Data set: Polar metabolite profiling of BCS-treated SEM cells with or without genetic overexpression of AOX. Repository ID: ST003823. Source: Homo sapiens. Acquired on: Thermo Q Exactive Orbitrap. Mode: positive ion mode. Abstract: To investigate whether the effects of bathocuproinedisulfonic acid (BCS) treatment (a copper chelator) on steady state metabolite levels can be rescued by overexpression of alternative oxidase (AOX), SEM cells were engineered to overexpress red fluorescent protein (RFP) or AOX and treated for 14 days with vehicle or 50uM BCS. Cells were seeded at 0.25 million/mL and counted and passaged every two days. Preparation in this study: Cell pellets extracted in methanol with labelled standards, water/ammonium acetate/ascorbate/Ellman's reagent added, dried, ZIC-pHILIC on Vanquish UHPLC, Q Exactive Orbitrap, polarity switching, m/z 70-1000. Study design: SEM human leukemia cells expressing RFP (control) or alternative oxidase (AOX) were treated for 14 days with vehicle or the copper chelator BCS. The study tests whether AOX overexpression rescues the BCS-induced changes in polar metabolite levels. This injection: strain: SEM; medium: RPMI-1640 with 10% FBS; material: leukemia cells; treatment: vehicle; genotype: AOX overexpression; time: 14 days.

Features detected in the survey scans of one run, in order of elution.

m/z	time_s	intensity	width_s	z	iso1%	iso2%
611.178	455	6.2e4	149	-	-	-
182.092	455	6.0e4	6	-	-	-
192.037	455	5.6e4	11	-	-	-
204.122	455	5.2e4	36	-	-	-
126.072	455	5.1e4	11	-	-	-
95.049	455	5.0e4	6	-	-	-
430.238	455	4.9e4	11	-	-	-
115.075	455	4.6e4	50	-	-	-
170.081	455	4.5e4	11	-	-	-
685.195	455	4.5e4	19	-	-	-
207.159	455	4.0e4	38	-	-	-
144.174	455	3.4e4	14	-	-	-
399.144	457	3.7e5	12	-	-	-
189.087	457	1.8e5	12	-	-	-
136.112	457	1.4e5	116	-	-	-
182.072	457	1.1e5	11	-	-	-
157.170	457	9.1e4	84	-	-	-
137.059	457	7.2e4	11	-	-	-
185.164	457	4.6e4	38	-	-	-
252.188	457	4.1e4	30	-	-	-
344.226	457	4.0e4	32	-	-	-
111.080	457	3.8e4	10	-	-	-
230.139	457	3.5e4	10	-	-	-
122.081	458	3.6e5	11	-	-	-
786.156	458	2.1e5	11	1	34	-
201.050	458	1.4e5	14	-	-	-
382.132	458	9.3e4	26	-	-	-
383.149	458	5.8e4	8	-	-	-
575.127	458	5.3e4	6	-	-	-
312.113	458	4.6e4	41	-	-	-
808.138	458	4.6e4	6	-	-	-
202.107	458	4.6e4	24	-	-	-
366.137	458	4.0e4	12	-	-	-
175.148	458	4.0e4	30	-	-	-
208.169	458	3.9e4	38	-	-	-
170.128	460	3.3e5	29	-	-	-
146.081	460	1.1e5	20	-	-	-
131.162	460	9.6e4	66	-	-	-
116.143	460	5.8e4	42	-	-	-
141.066	460	5.7e4	38	-	-	-
228.122	460	4.3e4	45	-	-	-
253.154	460	4.2e4	11	-	-	-
158.165	460	3.9e4	36	-	-	-
270.278	460	3.5e4	12	-	-	-
177.159	461	1.7e5	36	-	-	-
229.154	461	1.2e5	15	-	-	-
257.026	461	9.3e4	17	-	-	-
245.193	461	3.9e4	36	-	-	-
126.055	463	4.0e4	30	-	-	-
179.128	463	3.9e4	26	-	-	-
161.092	464	5.7e4	12	-	-	-
235.080	464	3.8e4	30	-	-	-
226.075	464	3.8e4	15	-	-	-
227.102	464	3.6e4	17	-	-	-
212.149	464	3.6e4	27	-	-	-
252.107	466	1.5e5	57	-	-	-
230.113	466	6.9e4	24	-	-	-
174.059	466	5.0e4	33	-	-	-
295.056	466	4.7e4	17	-	-	-
139.988	466	3.8e4	39	-	-	-
125.096	466	3.4e4	26	-	-	-
124.087	467	2.1e5	89	-	-	-
327.102	467	1.6e5	39	-	-	-
97.991	467	5.3e4	42	-	-	-
162.105	467	5.3e4	8	-	-	-
87.104	467	4.0e4	21	-	-	-
343.232	467	3.8e4	8	-	-	-
162.118	467	3.7e4	6	-	-	-
85.028	467	3.4e4	17	-	-	-
359.011	469	9.9e4	38	-	-	-
280.102	469	6.5e4	18	-	-	-
255.008	469	6.3e4	47	-	-	-
285.093	469	5.8e4	36	-	-	-
276.090	469	3.5e4	15	-	-	-
216.086	469	3.5e4	24	-	-	-
162.119	470	6.8e4	8	-	-	-
162.105	470	6.6e4	9	-	-	-
329.046	470	4.7e4	23	-	-	-
164.067	472	7.6e4	48	-	-	-
261.120	472	5.2e4	35	-	-	-
358.366	472	4.9e4	26	-	-	-
176.128	472	4.0e4	20	-	-	-
277.101	473	1.5e5	14	-	-	-
134.081	473	1.4e5	27	-	-	-
179.063	473	4.9e4	24	-	-	-
296.071	473	4.9e4	21	-	-	-
201.087	473	4.1e4	24	-	-	-
247.226	473	3.9e4	15	-	-	-
229.042	473	3.9e4	21	-	-	-
219.174	473	3.6e4	20	-	-	-
308.278	473	3.5e4	12	-	-	-
274.103	475	4.1e5	17	1	9	-
160.133	475	2.8e5	18	-	-	-
89.034	475	1.8e5	29	-	-	-
198.148	475	6.7e4	63	-	-	-
195.037	475	6.1e4	11	-	-	-
597.969	475	5.5e4	9	-	-	-
201.123	475	5.0e4	12	-	-	-
374.163	475	4.4e4	6	-	-	-
538.162	475	3.7e4	12	-	-	-
277.088	476	4.0e5	12	1	8	-
293.062	476	4.9e4	8	-	-	-
292.113	476	4.9e4	9	-	-	-
123.091	476	3.4e4	18	-	-	-
144.102	478	1.4e5	17	-	-	-
192.086	478	1.0e5	11	-	-	-
141.091	478	4.6e4	39	-	-	-
274.273	478	4.3e4	27	-	-	-
229.081	480	3.7e5	9	-	-	-
336.022	480	3.0e5	41	-	-	-
329.060	480	2.5e5	9	-	-	-
351.041	480	2.4e5	9	-	-	-
202.082	480	6.4e4	9	-	-	-
168.076	480	5.9e4	14	-	-	-
173.164	480	5.2e4	20	-	-	-
168.065	480	5.0e4	20	-	-	-
263.041	480	3.5e4	23	-	-	-
156.102	481	1.4e5	18	-	-	-
403.096	481	5.5e4	18	-	-	-
368.261	481	3.5e4	24	-	-	-
249.107	483	3.8e5	12	1	10	-
205.190	484	2.8e5	114	-	-	-
219.097	484	1.0e5	15	-	-	-
275.074	484	7.4e4	35	-	-	-
112.075	484	7.1e4	21	-	-	-
274.187	484	4.5e4	9	-	-	-
174.112	484	4.4e4	48	-	-	-
234.982	484	4.2e4	8	-	-	-
244.128	486	1.5e5	14	-	-	-
469.274	486	1.2e5	35	-	-	-
213.123	486	1.0e5	65	-	-	-
209.003	486	8.6e4	14	-	-	-
436.339	486	4.3e4	21	-	-	-
197.117	486	3.8e4	20	-	-	-
301.052	486	3.7e4	12	-	-	-
178.122	487	1.7e5	26	-	-	-
147.022	487	5.6e4	21	-	-	-
175.090	487	4.5e4	30	-	-	-
149.026	489	4.8e5	9	-	-	-
185.055	489	3.8e5	11	-	-	-
151.029	489	1.9e5	30	-	-	-
167.045	489	1.3e5	11	-	-	-
137.034	489	1.0e5	9	-	-	-
95.060	489	4.0e4	9	-	-	-
179.081	489	3.9e4	20	-	-	-
385.127	490	5.6e5	14	1	17	-
154.044	490	1.7e5	116	-	-	-
359.037	490	1.1e5	13	-	-	-
311.107	490	1.1e5	32	-	-	-
166.046	490	4.9e4	6	-	-	-
137.096	490	4.3e4	15	-	-	-
106.086	492	4.0e5	20	-	-	-
331.043	492	1.3e5	7	-	-	-
185.044	492	6.2e4	18	-	-	-
117.113	492	5.2e4	9	-	-	-
247.128	493	3.9e5	10	-	-	-
303.048	493	1.1e5	7	-	-	-
326.087	493	7.3e4	7	-	-	-
306.128	493	6.6e4	11	-	-	-
366.113	495	2.5e5	9	-	-	-
291.020	495	2.3e5	9	-	-	-
413.060	495	1.5e5	10	-	-	-
446.084	495	7.1e4	6	-	-	-
432.100	495	7.0e4	7	-	-	-
71.085	495	5.4e4	17	-	-	-
285.012	496	4.1e5	9	-	-	-
98.984	496	3.3e5	10	-	-	-
810.126	496	3.0e5	13	1	31	-
203.102	496	2.9e5	16	-	-	-
186.076	496	1.8e5	10	-	-	-
354.082	496	1.6e5	10	-	-	-
569.059	496	1.3e5	6	-	-	-
305.109	496	7.9e4	7	-	-	-
160.060	496	7.8e4	13	-	-	-
645.012	496	7.6e4	7	-	-	-
321.091	496	6.5e4	20	-	-	-
173.020	498	4.9e5	10	-	-	-
292.114	498	2.8e5	7	-	-	-
305.000	498	2.7e5	10	-	-	-
270.147	498	2.6e5	22	-	-	-
186.039	498	2.4e5	15	-	-	-
344.089	498	2.2e5	7	-	-	-
227.102	498	2.2e5	16	-	-	-
180.086	498	1.6e5	16	-	-	-
214.071	498	1.6e5	22	-	-	-
514.053	498	1.5e5	7	-	-	-
167.033	498	1.5e5	26	-	-	-
168.069	498	1.2e5	27	-	-	-
285.093	498	1.1e5	16	-	-	-
138.055	498	1.1e5	21	-	-	-
197.044	498	1.0e5	18	-	-	-
112.039	498	9.9e4	16	-	-	-
150.076	498	8.7e4	9	-	-	-
260.075	498	8.4e4	21	-	-	-
248.076	498	7.8e4	27	-	-	-
172.060	498	7.7e4	29	-	-	-
129.066	498	6.6e4	24	-	-	-
127.050	498	6.1e4	65	-	-	-
284.098	498	6.1e4	68	-	-	-
244.117	498	6.1e4	16	-	-	-
289.030	498	5.9e4	12	-	-	-
198.010	498	5.6e4	26	-	-	-
263.016	498	5.2e4	10	-	-	-
130.050	499	5.8e5	15	-	-	-
241.059	499	4.7e5	18	-	-	-
215.055	499	4.2e5	16	-	-	-
258.044	499	3.4e5	7	-	-	-
189.039	499	3.4e5	10	-	-	-
307.065	499	3.3e5	10	1	22	-
195.061	499	3.2e5	13	-	-	-
155.045	499	3.1e5	15	-	-	-
340.985	499	2.9e5	7	-	-	-
183.086	499	2.9e5	7	-	-	-
293.037	499	2.9e5	10	-	-	-
360.966	499	2.8e5	9	-	-	-
250.987	499	2.7e5	71	-	-	-
168.076	499	2.6e5	9	-	-	-
157.013	499	2.5e5	12	-	-	-
160.024	499	2.4e5	12	-	-	-
240.071	499	2.2e5	10	-	-	-
194.084	499	2.0e5	21	-	-	-
294.081	499	1.9e5	21	-	-	-
243.054	499	1.9e5	16	-	-	-
245.065	499	1.8e5	16	-	-	-
235.092	499	1.8e5	15	-	-	-
178.034	499	1.8e5	16	-	-	-
182.027	499	1.6e5	59	-	-	-
245.112	499	1.6e5	16	-	-	-
255.118	499	1.6e5	13	-	-	-
406.129	499	1.5e5	16	-	-	-
276.070	499	1.4e5	27	-	-	-
605.060	499	1.4e5	12	-	-	-
79.228	499	1.4e5	9	-	-	-
261.060	499	1.3e5	9	-	-	-
296.096	499	1.2e5	22	-	-	-
399.085	499	1.2e5	21	-	-	-
554.051	499	1.2e5	13	-	-	-
322.007	499	1.1e5	9	-	-	-
268.102	499	1.1e5	15	-	-	-
230.045	499	1.1e5	13	-	-	-
366.974	499	1.1e5	12	-	-	-
505.047	499	1.1e5	9	-	-	-
356.959	499	9.2e4	6	-	-	-
266.086	499	9.0e4	21	-	-	-
213.094	499	8.9e4	10	-	-	-
558.015	499	8.3e4	10	-	-	-
132.029	499	8.3e4	10	-	-	-
156.984	499	8.1e4	19	-	-	-
336.071	499	7.5e4	9	-	-	-
276.195	499	6.6e4	51	-	-	-
118.013	499	6.5e4	7	-	-	-
358.053	499	6.4e4	10	-	-	-
184.038	499	6.3e4	16	-	-	-
231.049	499	5.8e4	6	-	-	-
242.086	501	5.2e5	10	-	-	-
393.048	501	4.8e5	13	-	-	-
144.029	501	4.7e5	12	-	-	-
442.057	501	4.3e5	10	-	-	-
147.028	501	4.1e5	9	-	-	-
111.007	501	4.0e5	10	-	-	-
283.049	501	3.9e5	13	-	-	-
224.076	501	3.6e5	10	-	-	-
84.044	501	3.5e5	19	-	-	-
181.037	501	3.2e5	13	-	-	-
90.055	501	3.1e5	10	-	-	-
129.018	501	3.0e5	10	-	-	-
162.039	501	2.8e5	10	-	-	-
503.049	501	2.8e5	9	-	-	-
215.066	501	2.2e5	10	-	-	-
495.061	501	2.2e5	9	-	-	-
389.054	501	2.0e5	13	-	-	-
658.061	501	1.6e5	10	-	-	-
244.081	501	1.6e5	13	-	-	-
660.059	501	1.3e5	10	-	-	-
278.086	501	1.3e5	30	-	-	-
147.076	501	1.3e5	15	-	-	-
200.037	501	1.3e5	15	-	-	-
552.058	501	1.2e5	12	-	-	-
215.035	501	1.2e5	13	-	-	-
384.148	501	1.1e5	9	-	-	-
79.007	501	1.1e5	12	-	-	-
305.057	501	1.0e5	12	-	-	-
172.024	501	1.0e5	9	-	-	-
289.054	501	1.0e5	10	-	-	-
301.052	501	9.1e4	15	-	-	-
452.043	501	8.3e4	12	-	-	-
383.091	501	8.2e4	13	-	-	-
430.089	501	8.0e4	47	-	-	-
88.063	501	7.5e4	12	-	-	-
158.081	501	7.1e4	32	-	-	-
96.044	501	6.7e4	21	-	-	-
234.040	501	6.3e4	10	-	-	-
143.045	501	6.1e4	18	-	-	-
188.055	501	5.7e4	12	-	-	-
497.058	502	5.6e5	12	-	-	-
501.052	502	5.2e5	10	-	-	-
287.043	502	4.7e5	13	-	-	-
391.051	502	4.1e5	15	-	-	-
236.013	502	4.1e5	18	-	-	-
233.026	502	3.4e5	12	-	-	-
176.055	502	3.3e5	10	-	-	-
128.034	502	3.3e5	10	-	-	-
707.069	502	3.0e5	13	-	-	-
450.046	502	2.9e5	10	-	-	-
395.044	502	2.9e5	12	-	-	-
359.011	502	2.5e5	9	-	-	-
344.039	502	2.2e5	10	-	-	-
721.049	502	2.0e5	13	-	-	-
164.055	502	2.0e5	13	-	-	-
289.040	502	1.5e5	13	-	-	-
140.034	502	1.5e5	9	-	-	-
193.047	502	1.5e5	15	-	-	-
134.018	502	1.4e5	10	-	-	-
607.056	502	1.3e5	10	-	-	-
180.050	502	1.3e5	6	-	-	-
130.061	502	1.2e5	13	-	-	-
189.050	502	1.2e5	15	-	-	-
79.450	502	1.1e5	10	-	-	-
322.075	502	1.1e5	12	-	-	-
662.056	502	9.5e4	10	-	-	-
113.023	502	9.0e4	9	-	-	-
207.049	502	8.3e4	10	-	-	-
154.086	502	8.0e4	18	-	-	-
212.104	502	8.0e4	18	-	-	-
255.074	502	8.0e4	21	-	-	-
397.042	502	7.8e4	10	-	-	-
239.066	502	7.6e4	24	-	-	-
251.987	502	7.2e4	14	-	-	-
550.062	502	6.8e4	12	-	-	-
79.672	502	6.2e4	7	-	-	-
213.112	502	5.1e4	20	-	-	-
207.061	504	1.7e5	15	-	-	-
158.044	504	1.6e5	9	-	-	-
162.076	504	1.5e5	26	-	-	-
240.142	504	1.2e5	18	-	-	-
212.086	504	1.2e5	13	-	-	-
174.076	504	1.1e5	15	-	-	-
118.050	504	1.0e5	12	-	-	-
329.046	504	9.9e4	12	-	-	-
89.107	504	9.5e4	27	-	-	-
364.066	504	9.0e4	6	-	-	-
143.034	504	9.0e4	6	-	-	-
252.996	504	8.8e4	69	-	-	-
100.039	504	8.6e4	13	-	-	-
472.237	504	7.1e4	15	-	-	-
115.039	504	5.9e4	12	-	-	-
115.075	504	5.8e4	33	-	-	-
248.016	505	5.4e5	12	-	-	-
233.076	505	4.7e5	38	-	-	-
166.071	505	4.5e5	16	-	-	-
237.107	505	4.3e5	16	-	-	-
247.042	505	4.0e5	15	-	-	-
319.075	505	3.4e5	9	-	-	-
253.103	505	3.1e5	51	-	-	-
410.071	505	2.6e5	12	-	-	-
230.005	505	2.5e5	18	-	-	-
362.064	505	1.6e5	9	-	-	-
301.076	505	1.5e5	15	-	-	-
259.092	505	1.5e5	13	-	-	-
191.038	505	1.4e5	10	-	-	-
202.071	505	1.2e5	16	-	-	-
319.062	505	1.1e5	24	-	-	-
353.053	505	1.1e5	8	-	-	-
166.090	505	1.1e5	20	-	-	-
414.043	505	1.1e5	8	-	-	-
114.055	505	1.0e5	12	-	-	-
184.073	505	1.0e5	19	-	-	-
409.087	505	9.6e4	8	-	-	-
220.081	505	9.6e4	18	-	-	-
327.077	505	9.5e4	59	-	-	-
203.053	505	9.4e4	9	-	-	-
270.118	505	9.3e4	16	-	-	-
347.057	505	8.1e4	20	-	-	-
303.067	505	8.0e4	8	-	-	-
115.094	505	8.0e4	32	-	-	-
405.060	505	7.9e4	8	-	-	-
432.053	505	6.7e4	8	-	-	-
213.048	505	6.2e4	12	-	-	-
228.122	505	5.8e4	38	-	-	-
216.086	505	5.8e4	8	-	-	-
258.109	507	5.1e5	11	-	-	-
246.000	507	4.0e5	23	-	-	-
192.086	507	3.2e5	8	-	-	-
148.097	507	3.1e5	12	-	-	-
134.081	507	2.9e5	11	-	-	-
196.073	507	2.8e5	11	-	-	-
87.091	507	2.2e5	74	-	-	-
277.102	507	2.2e5	18	-	-	-
146.081	507	1.8e5	12	-	-	-
250.050	507	1.7e5	80	-	-	-
146.165	507	1.6e5	35	-	-	-
194.102	507	1.6e5	32	-	-	-
236.149	507	1.5e5	9	-	-	-
302.097	507	1.5e5	14	-	-	-
322.105	507	1.4e5	11	-	-	-
367.092	507	1.1e5	39	-	-	-
291.068	507	1.0e5	12	-	-	-
284.196	507	7.8e4	57	-	-	-
263.086	507	7.5e4	11	-	-	-
174.087	507	6.4e4	12	-	-	-
